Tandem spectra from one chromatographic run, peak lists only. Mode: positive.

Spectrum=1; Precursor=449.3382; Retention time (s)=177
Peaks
59.062(3445)
171.148(263)
209.072(388)
294.300(173)
396.317(267)
449.338(10000)

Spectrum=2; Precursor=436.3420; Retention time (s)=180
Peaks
125.000(1229)
149.023(6729)
160.986(1192)
165.029(689)
167.032(1387)
183.036(1198)
184.074(819)
229.001(2070)
261.039(1170)
279.157(1053)
377.127(5835)
391.284(10000)
391.368(637)
419.313(2033)

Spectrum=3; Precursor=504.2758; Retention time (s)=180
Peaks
59.064(105)
161.964(103)
202.132(134)
443.229(3044)
461.243(712)
469.346(310)
487.228(119)
487.268(193)
487.295(381)
492.338(119)
504.281(10000)

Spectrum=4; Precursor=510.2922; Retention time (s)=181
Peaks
104.108(438)
124.998(101)
167.978(446)
184.073(1133)
283.178(195)
449.241(3037)
467.254(235)
492.352(396)
493.411(613)
510.291(10000)

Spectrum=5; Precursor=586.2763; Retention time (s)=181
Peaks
88.109(432)
119.087(307)
243.966(997)
303.150(400)
439.350(410)
488.305(508)
525.229(10000)
526.055(316)
526.262(9204)
541.344(401)
569.395(659)
586.277(9854)

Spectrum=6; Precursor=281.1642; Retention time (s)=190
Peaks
123.034(329)
149.023(5239)
150.026(7920)
151.028(10000)
205.088(553)
206.087(836)
207.092(1838)
281.164(2693)

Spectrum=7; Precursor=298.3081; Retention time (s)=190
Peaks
149.023(1899)
150.028(2615)
151.028(3486)
168.000(260)
196.918(365)
206.092(518)
207.090(910)
228.231(1625)
238.219(247)
256.141(256)
281.161(1343)
281.201(336)
281.236(336)
298.312(10000)

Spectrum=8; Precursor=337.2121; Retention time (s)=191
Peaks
59.062(10000)
277.016(365)
279.093(1383)
337.215(6968)

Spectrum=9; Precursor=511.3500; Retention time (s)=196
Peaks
59.064(1042)
104.104(142)
184.074(371)
185.080(86)
293.198(87)
331.210(104)
369.341(292)
370.342(1146)
451.254(108)
476.237(291)
477.229(111)
493.367(84)
494.221(183)
511.358(10000)

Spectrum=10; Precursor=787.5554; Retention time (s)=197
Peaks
184.074(412)
309.210(1329)
383.243(312)
383.260(436)
443.267(8745)
635.482(479)
635.506(319)
653.490(464)
653.519(374)
667.518(1410)
727.436(533)
727.468(647)
727.546(3447)
787.566(10000)

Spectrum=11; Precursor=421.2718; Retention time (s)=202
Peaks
59.063(311)
113.000(1134)
169.025(5259)
257.001(390)
326.044(219)
338.967(317)
339.203(690)
361.147(289)
368.341(233)
380.228(211)
386.339(2130)
403.347(271)
404.348(1182)
421.272(10000)

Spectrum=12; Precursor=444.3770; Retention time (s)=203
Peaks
59.063(3362)
301.131(117)
309.197(158)
311.307(190)
323.227(456)
324.227(1254)
384.265(317)
409.306(164)
409.392(173)
426.352(111)
427.235(232)
427.348(149)
427.373(501)
444.379(10000)

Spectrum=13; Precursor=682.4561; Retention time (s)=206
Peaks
59.062(732)
119.084(371)
353.181(707)
411.178(406)
531.272(876)
545.253(313)
581.271(2126)
637.343(10000)
665.321(426)
665.346(1202)
665.374(359)
682.448(9037)

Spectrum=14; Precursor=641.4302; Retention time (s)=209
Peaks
111.089(723)
219.173(4954)
301.145(898)
363.228(225)
363.257(1516)
413.266(839)
457.158(378)
579.174(425)
579.471(284)
581.237(1776)
581.306(1136)
641.436(10000)

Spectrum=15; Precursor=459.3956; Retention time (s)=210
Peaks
59.064(3893)
69.046(412)
88.112(466)
181.083(1780)
189.161(455)
301.142(10000)
339.192(914)
392.365(655)
399.301(1321)
399.327(991)
401.340(1656)
424.389(1703)
442.346(1738)
442.380(1043)

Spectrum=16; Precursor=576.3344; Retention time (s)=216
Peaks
119.085(1600)
133.065(550)
149.024(261)
263.129(306)
279.155(381)
280.162(366)
281.163(316)
307.116(266)
397.199(927)
411.181(481)
531.275(7241)
576.334(10000)

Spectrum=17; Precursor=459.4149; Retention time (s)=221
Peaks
59.064(3579)
69.051(812)
88.113(584)
301.145(7866)
311.141(659)
378.309(726)
396.310(248)
442.306(785)
442.329(505)
459.413(10000)

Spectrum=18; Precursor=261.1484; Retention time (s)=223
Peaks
98.975(10000)
99.980(2727)
140.001(3670)
141.006(2752)
158.995(1225)
159.032(2050)
160.000(1890)
160.035(3096)
200.053(846)
201.030(1298)
201.053(848)
201.067(954)
242.957(1107)
244.139(584)

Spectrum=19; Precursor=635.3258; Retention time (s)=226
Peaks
163.110(179)
215.147(54)
219.172(380)
223.049(84)
241.197(98)
271.209(153)
279.115(243)
335.177(154)
361.095(236)
467.139(619)
523.202(1235)
579.262(1671)
618.423(54)
635.322(10000)

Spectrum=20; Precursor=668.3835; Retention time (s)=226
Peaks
353.190(427)
595.294(863)
651.353(10000)
668.381(2556)

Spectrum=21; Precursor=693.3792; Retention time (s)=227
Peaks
59.063(340)
301.141(425)
302.146(346)
303.146(203)
413.268(668)
414.269(1584)
415.273(1135)
577.538(133)
578.521(1112)
633.341(82)
635.336(52)
676.479(59)
691.191(86)
693.378(10000)

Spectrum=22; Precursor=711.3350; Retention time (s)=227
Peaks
59.062(908)
266.984(736)
321.242(334)
321.323(334)
413.253(611)
432.226(452)
531.261(215)
595.271(228)
609.123(537)
629.158(312)
651.360(793)
652.349(238)
693.193(245)
711.333(10000)

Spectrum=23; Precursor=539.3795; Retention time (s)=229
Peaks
59.062(870)
261.106(1050)
261.123(506)
372.269(717)
387.301(594)
405.194(467)
419.242(570)
453.266(507)
479.100(356)
479.259(635)
481.282(509)
495.300(1046)
522.435(478)
539.381(10000)

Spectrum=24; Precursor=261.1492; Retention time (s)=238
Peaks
59.061(1007)
98.976(10000)
99.979(2038)
139.996(804)
140.984(1615)
141.005(6396)
158.993(8356)
159.031(2572)
160.014(5588)
160.032(2794)
160.050(1720)
201.060(1446)
201.094(3133)
244.150(1062)

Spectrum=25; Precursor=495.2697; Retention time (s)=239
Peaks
323.351(378)
413.268(10000)
495.270(2355)

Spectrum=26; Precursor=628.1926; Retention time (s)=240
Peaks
207.034(704)
223.061(2861)
241.072(637)
267.001(1655)
281.052(1340)
297.087(968)
341.014(1660)
355.068(8208)
371.100(9385)
429.087(885)
445.117(2435)
445.142(756)
593.162(629)
628.191(10000)

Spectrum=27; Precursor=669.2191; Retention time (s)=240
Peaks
59.061(1223)
219.174(10000)
219.196(341)
279.092(2146)
279.149(1025)
413.261(1091)
466.230(1117)
596.383(3229)
606.839(425)
606.945(1417)
669.218(7389)

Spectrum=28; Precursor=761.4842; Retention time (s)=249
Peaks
179.105(290)
184.072(352)
219.174(6411)
688.396(363)
744.463(894)
761.486(10000)

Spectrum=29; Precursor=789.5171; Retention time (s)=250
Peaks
184.072(796)
398.292(270)
603.522(424)
603.563(161)
604.540(2169)
604.578(90)
611.311(108)
642.380(74)
729.328(99)
759.184(80)
789.528(10000)

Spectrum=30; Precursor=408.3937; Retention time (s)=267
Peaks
113.133(309)
149.023(10000)
167.034(1466)
261.149(362)
279.159(1174)
391.284(7124)
408.392(782)

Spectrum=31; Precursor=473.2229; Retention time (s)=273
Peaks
147.020(963)
165.031(385)
229.002(384)
305.034(435)
361.096(1063)
417.159(10000)
473.222(5659)

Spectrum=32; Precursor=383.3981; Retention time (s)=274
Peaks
81.070(310)
301.141(10000)
309.311(1286)
323.219(578)
323.262(309)
383.394(6169)

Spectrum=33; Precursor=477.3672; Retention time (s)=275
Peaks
213.165(304)
215.143(923)
223.051(1423)
243.175(330)
271.205(1812)
279.114(2488)
305.033(1309)
335.177(5103)
361.097(3386)
417.159(10000)
477.366(423)

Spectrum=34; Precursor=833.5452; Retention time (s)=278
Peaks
219.175(414)
361.101(182)
417.160(4568)
442.295(220)
486.237(302)
524.276(198)
592.263(1002)
648.322(573)
648.610(186)
704.395(867)
760.471(180)
770.488(224)
770.521(295)
833.543(10000)

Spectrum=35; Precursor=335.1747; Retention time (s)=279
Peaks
57.071(398)
149.023(1031)
154.929(243)
193.048(543)
213.168(1106)
215.140(645)
223.052(776)
228.160(221)
240.189(227)
243.178(1393)
256.972(352)
271.208(2080)
279.120(1061)
335.176(10000)

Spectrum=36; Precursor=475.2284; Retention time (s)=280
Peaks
147.021(693)
306.036(334)
362.099(323)
363.107(698)
417.158(1069)
418.164(3164)
419.163(10000)
475.227(8101)

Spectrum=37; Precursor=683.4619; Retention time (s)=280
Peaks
510.191(587)
511.187(1155)
566.253(520)
567.250(1392)
621.314(361)
622.314(1930)
623.316(10000)
683.461(2632)

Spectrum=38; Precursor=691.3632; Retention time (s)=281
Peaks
71.062(1059)
301.143(1794)
413.265(6084)
576.493(585)
631.333(281)
691.366(10000)

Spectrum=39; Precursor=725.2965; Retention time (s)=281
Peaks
643.291(10000)
684.240(993)
725.291(6040)

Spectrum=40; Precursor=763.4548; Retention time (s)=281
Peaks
143.118(1980)
143.154(8525)
184.071(625)
185.080(335)
643.268(401)
643.298(1089)
703.300(2473)
763.456(10000)

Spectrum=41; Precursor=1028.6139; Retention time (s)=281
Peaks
391.283(300)
509.186(324)
565.248(601)
621.310(10000)
638.336(4497)
1028.616(2140)

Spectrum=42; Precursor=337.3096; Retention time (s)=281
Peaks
59.063(10000)
97.103(449)
279.084(653)
279.093(327)
279.102(653)
319.295(349)
337.309(8691)

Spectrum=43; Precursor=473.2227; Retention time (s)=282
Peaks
147.019(685)
147.118(307)
165.031(335)
229.005(377)
305.032(447)
305.130(327)
361.096(789)
361.190(866)
417.158(10000)
417.259(442)
473.220(5273)

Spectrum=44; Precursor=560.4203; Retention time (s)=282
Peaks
88.111(2661)
525.414(464)
543.429(1259)
560.418(10000)

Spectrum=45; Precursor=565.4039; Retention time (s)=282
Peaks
215.142(411)
223.052(2182)
271.207(663)
279.113(1405)
335.178(998)
397.062(543)
413.329(326)
453.122(2767)
509.185(10000)

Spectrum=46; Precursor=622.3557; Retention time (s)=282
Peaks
223.052(1811)
224.055(1003)
271.206(1108)
272.209(1391)
279.114(1841)
280.118(1504)
335.177(1719)
336.181(2202)
453.123(2068)
454.127(3168)
509.185(4736)
510.188(10000)
565.248(1962)
566.251(8476)

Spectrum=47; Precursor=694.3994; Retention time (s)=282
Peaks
74.098(1075)
509.186(163)
565.246(152)
566.247(63)
579.526(288)
621.307(1851)
622.306(117)
692.189(59)
694.398(10000)

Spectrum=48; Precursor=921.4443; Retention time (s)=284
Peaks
301.140(1726)
643.292(10000)
921.442(7842)

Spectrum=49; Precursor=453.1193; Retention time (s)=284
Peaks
129.012(146)
141.068(88)
143.084(136)
159.082(109)
187.024(67)
205.047(168)
223.053(2124)
239.051(191)
241.060(310)
279.106(99)
297.129(119)
323.235(240)
397.061(1472)
453.119(10000)

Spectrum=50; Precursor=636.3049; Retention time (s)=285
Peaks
271.204(1220)
453.126(1893)
509.192(6831)
521.432(677)
521.464(677)
565.230(1761)
565.254(1761)
619.277(1107)
619.308(1107)
619.320(1844)
619.429(1476)
621.291(5195)
621.320(10000)
636.307(1121)

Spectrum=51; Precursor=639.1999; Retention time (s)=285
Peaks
223.053(491)
272.210(536)
279.116(627)
280.119(493)
335.178(800)
336.182(889)
453.124(759)
454.127(895)
509.185(1757)
510.189(1965)
565.248(1254)
566.251(2837)
621.310(1652)
622.313(10000)

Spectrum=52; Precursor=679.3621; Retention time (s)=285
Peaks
59.064(2424)
509.186(225)
565.255(204)
621.308(1334)
677.192(312)
679.362(10000)

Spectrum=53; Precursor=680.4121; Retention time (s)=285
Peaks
59.064(2300)
335.177(467)
453.123(470)
509.185(2181)
565.247(1877)
621.311(10000)
622.311(1017)
678.207(305)

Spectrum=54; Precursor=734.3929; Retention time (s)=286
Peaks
114.091(463)
184.073(1908)
509.186(634)
621.310(10000)
734.392(6895)

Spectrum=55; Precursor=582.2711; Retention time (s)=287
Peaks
223.052(410)
271.202(322)
279.115(314)
335.176(375)
413.325(1661)
431.337(2000)
453.118(618)
509.185(1707)
565.248(10000)
565.408(1707)
582.275(1606)

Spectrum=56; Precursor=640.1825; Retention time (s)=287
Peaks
336.181(417)
337.183(306)
454.126(500)
455.129(536)
509.185(344)
510.188(1580)
511.191(2202)
566.251(942)
567.253(2465)
622.313(1653)
623.315(10000)

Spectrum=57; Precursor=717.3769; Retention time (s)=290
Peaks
97.077(1954)
184.074(775)
280.264(135)
339.292(168)
340.288(98)
439.279(74)
602.518(574)
643.286(90)
644.316(71)
659.281(125)
699.526(109)
699.567(105)
700.488(132)
717.380(10000)

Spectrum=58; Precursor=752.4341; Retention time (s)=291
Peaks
132.112(193)
132.138(4153)
184.074(148)
692.411(148)
735.538(664)
752.438(10000)

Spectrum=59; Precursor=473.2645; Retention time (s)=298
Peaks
59.063(1365)
147.021(254)
229.011(238)
301.148(592)
413.267(6802)
414.273(534)
415.257(321)
415.276(321)
417.160(6704)
417.256(428)
424.399(324)
473.260(10000)

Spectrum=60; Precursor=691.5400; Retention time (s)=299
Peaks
184.072(681)
301.139(3462)
413.266(10000)
691.538(3079)

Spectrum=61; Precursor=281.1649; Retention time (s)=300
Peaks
121.026(435)
149.021(5625)
150.026(7896)
151.028(10000)
206.089(495)
207.092(1880)
281.165(2499)

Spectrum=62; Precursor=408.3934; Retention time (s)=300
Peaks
113.134(382)
149.022(10000)
167.032(1636)
261.146(410)
279.160(1356)
391.283(6753)
408.393(2186)

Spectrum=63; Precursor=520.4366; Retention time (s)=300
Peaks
59.062(672)
88.113(5464)
102.126(1742)
130.161(598)
133.093(202)
159.145(441)
177.112(465)
485.313(1155)
485.392(578)
502.374(392)
503.296(2059)
503.343(1177)
503.479(392)
520.432(10000)

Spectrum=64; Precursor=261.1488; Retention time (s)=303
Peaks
98.978(10000)
99.979(2306)
99.989(1450)
140.000(2574)
141.005(5814)
158.991(1829)
159.032(5784)
160.026(1376)
208.174(1569)
220.094(1614)
226.155(4365)
226.189(1636)
227.116(1640)
244.150(5101)

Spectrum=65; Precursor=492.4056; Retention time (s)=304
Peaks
59.061(500)
101.109(336)
102.128(10000)
475.289(402)

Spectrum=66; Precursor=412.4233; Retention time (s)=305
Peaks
59.062(1523)
100.110(125)
123.121(185)
297.284(287)
338.334(536)
349.315(155)
359.332(237)
377.370(323)
395.287(165)
395.394(3523)
412.424(10000)

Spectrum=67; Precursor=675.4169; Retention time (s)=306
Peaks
184.072(1680)
277.214(58)
280.264(51)
285.162(111)
397.295(207)
417.328(102)
434.335(68)
675.422(10000)

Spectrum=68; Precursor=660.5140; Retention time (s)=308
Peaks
119.084(332)
184.073(10000)
519.439(489)
643.420(448)
643.461(391)
660.509(9922)

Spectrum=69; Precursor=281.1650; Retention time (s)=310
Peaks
121.028(424)
122.033(324)
149.022(6538)
150.026(8120)
151.028(10000)
205.086(454)
206.090(992)
207.091(1969)
281.163(2698)

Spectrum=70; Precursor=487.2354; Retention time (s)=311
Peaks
59.062(558)
97.077(1062)
147.017(948)
165.042(745)
209.078(1206)
210.996(316)
228.998(768)
301.144(378)
305.041(1267)
361.090(827)
361.114(689)
417.160(10000)
452.417(463)
470.374(551)

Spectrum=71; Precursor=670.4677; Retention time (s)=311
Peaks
119.086(1792)
189.162(406)
239.237(1175)
281.139(321)
301.156(332)
385.299(1851)
501.353(771)
501.378(642)
519.370(3823)
625.421(813)
653.461(10000)
670.477(9932)

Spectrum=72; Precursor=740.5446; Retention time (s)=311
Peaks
88.117(110)
350.342(536)
350.361(146)
557.475(590)
597.488(2000)
599.507(144)
625.533(670)
681.442(696)
681.487(459)
697.517(232)
722.499(105)
722.522(105)
723.520(526)
740.538(10000)

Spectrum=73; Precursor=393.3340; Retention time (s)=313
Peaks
71.088(604)
114.135(382)
149.023(8826)
150.026(10000)
151.028(5345)
167.033(1205)
168.036(1133)
169.037(1002)
262.152(792)
280.161(1187)
281.167(1232)
375.366(785)
393.337(2459)

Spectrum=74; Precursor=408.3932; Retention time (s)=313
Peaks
113.133(335)
149.023(10000)
167.034(1348)
261.145(506)
279.159(1212)
391.282(8135)
391.373(346)
408.394(3022)

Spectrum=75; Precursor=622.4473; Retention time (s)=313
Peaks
119.085(2187)
223.049(1861)
224.061(1755)
272.213(1699)
327.071(1648)
336.189(1910)
453.139(1663)
471.366(1885)
509.182(4700)
510.183(10000)
527.222(1495)
566.259(8557)
605.395(2991)
605.428(6609)

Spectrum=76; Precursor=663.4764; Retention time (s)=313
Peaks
59.062(636)
184.069(198)
384.358(286)
385.376(191)
392.279(289)
495.277(650)
548.457(684)
551.303(343)
551.342(457)
663.470(10000)

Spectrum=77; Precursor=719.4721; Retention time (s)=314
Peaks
184.074(3310)
185.076(935)
219.172(3936)
282.282(727)
301.138(1168)
339.284(844)
441.295(1299)
496.268(908)
578.540(612)
604.532(3916)
616.397(2050)
702.441(3587)
702.542(607)
719.466(10000)

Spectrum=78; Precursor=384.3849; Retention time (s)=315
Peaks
57.071(435)
62.062(962)
71.086(432)
84.081(499)
175.136(1270)
301.146(722)
302.146(5220)
310.315(4484)
327.343(811)
349.325(598)
366.317(735)
366.340(490)
366.368(1146)
367.365(10000)

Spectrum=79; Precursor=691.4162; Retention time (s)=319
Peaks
301.141(3186)
413.265(10000)
691.410(6050)

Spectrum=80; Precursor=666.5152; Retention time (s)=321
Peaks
184.074(461)
590.459(408)
608.466(10000)
621.344(5835)
666.513(2272)

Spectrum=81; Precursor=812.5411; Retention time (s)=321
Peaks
184.071(478)
605.561(187)
623.486(545)
623.507(1584)
625.526(412)
626.507(327)
626.531(293)
627.531(3491)
665.490(183)
754.531(430)
794.690(214)
795.508(313)
795.555(214)
812.534(10000)

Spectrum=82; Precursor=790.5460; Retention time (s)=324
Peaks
137.073(275)
184.073(204)
339.289(189)
601.518(331)
604.541(165)
605.548(5317)
647.496(1317)
732.554(208)
773.526(290)
790.558(10000)

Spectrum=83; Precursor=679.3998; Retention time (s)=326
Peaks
59.063(718)
184.073(10000)
185.075(1875)
621.350(465)
677.340(335)

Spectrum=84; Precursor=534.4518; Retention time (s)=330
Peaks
88.112(5464)
239.132(381)
363.155(235)
397.054(1594)
439.111(258)
439.130(387)
457.269(395)
475.282(1207)
475.351(403)
475.373(1610)
517.319(840)
517.343(1120)
534.453(10000)

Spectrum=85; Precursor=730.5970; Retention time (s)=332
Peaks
184.073(10000)
339.292(6992)
392.295(4365)
417.243(2578)
476.272(2754)
547.453(4757)
550.535(3290)
654.520(5254)
654.557(2486)
671.452(4723)
672.530(2545)
712.582(5615)
712.615(5669)
713.558(3372)

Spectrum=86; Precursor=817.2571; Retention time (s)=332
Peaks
59.061(432)
179.106(656)
219.175(1680)
233.186(460)
318.180(303)
470.229(344)
576.271(218)
632.542(456)
674.529(626)
744.448(340)
759.551(375)
799.648(737)
800.527(1378)
817.262(10000)

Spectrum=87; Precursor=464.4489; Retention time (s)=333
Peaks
74.097(5771)
85.104(494)
141.166(892)
149.024(1107)
252.277(815)
264.269(10000)
282.278(1239)
307.185(731)
339.346(472)
411.365(520)
429.377(3738)
446.362(542)
447.348(6218)
447.417(814)

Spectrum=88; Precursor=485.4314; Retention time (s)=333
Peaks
59.062(3113)
256.263(233)
383.108(213)
468.420(393)
485.433(10000)

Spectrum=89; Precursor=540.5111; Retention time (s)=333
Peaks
59.063(1552)
163.114(156)
262.153(198)
453.420(87)
454.259(260)
464.453(88)
473.444(399)
491.438(587)
505.368(458)
523.469(140)
540.508(10000)

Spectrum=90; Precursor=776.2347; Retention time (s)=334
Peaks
184.070(1011)
281.053(829)
339.285(404)
355.066(1788)
371.097(2415)
429.094(974)
445.111(1251)
503.112(878)
590.524(609)
591.536(838)
593.448(943)
717.451(587)
741.197(1395)
776.233(10000)

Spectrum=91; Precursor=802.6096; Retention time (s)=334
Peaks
203.142(356)
219.174(10000)
220.177(6094)
729.466(623)
785.529(3860)

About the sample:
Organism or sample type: Mus musculus
Material: sciatic nerve
Time: 24 weeks of age
Treatment: control diet
Strain: C57BL/6
Dataset: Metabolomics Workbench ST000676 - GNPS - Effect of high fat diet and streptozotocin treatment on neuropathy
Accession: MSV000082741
